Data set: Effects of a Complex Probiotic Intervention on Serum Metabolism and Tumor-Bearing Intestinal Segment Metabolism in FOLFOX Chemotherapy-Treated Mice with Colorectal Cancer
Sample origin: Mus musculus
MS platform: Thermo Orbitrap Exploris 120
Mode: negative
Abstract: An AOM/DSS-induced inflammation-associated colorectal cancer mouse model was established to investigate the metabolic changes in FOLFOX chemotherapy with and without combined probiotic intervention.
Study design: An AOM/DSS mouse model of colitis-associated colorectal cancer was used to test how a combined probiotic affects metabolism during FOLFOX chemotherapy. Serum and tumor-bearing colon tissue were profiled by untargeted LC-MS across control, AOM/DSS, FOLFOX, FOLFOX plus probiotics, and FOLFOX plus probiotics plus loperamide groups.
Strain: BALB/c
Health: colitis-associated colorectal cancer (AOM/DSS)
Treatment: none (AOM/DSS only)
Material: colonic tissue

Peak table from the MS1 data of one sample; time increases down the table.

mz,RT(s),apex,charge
977.348,71,1.8e5,-
945.508,71,4.0e5,2
695.330,71,3.4e5,-
153.868,71,2.4e5,-
283.091,71,1.8e5,-
600.341,71,1.8e5,-
161.009,72,6.1e5,-
172.024,72,3.9e5,-
277.013,72,3.5e5,-
229.008,72,2.9e5,-
838.504,72,2.6e5,-
422.219,72,2.4e5,-
223.996,73,1.2e6,-
208.001,73,7.3e5,-
379.099,73,4.7e5,-
228.977,73,4.4e5,-
244.022,73,3.2e5,-
228.980,73,2.9e5,-
270.074,73,2.8e5,-
279.000,73,2.7e5,-
215.032,73,2.3e5,-
223.045,73,2.1e5,-
363.208,73,2.0e5,-
527.322,73,1.9e6,1
92.025,73,1.6e6,-
340.079,73,1.6e6,1
172.004,73,1.2e6,-
229.011,73,9.3e5,-
303.137,73,8.5e5,-
329.232,73,8.3e5,1
279.011,73,7.4e5,-
365.208,73,5.4e5,-
124.971,73,4.5e5,-
507.287,73,3.9e5,-
245.006,73,3.7e5,-
293.051,73,3.5e5,-
351.216,73,3.3e5,-
387.192,73,3.3e5,-
279.080,73,2.6e5,-
243.026,73,2.3e5,-
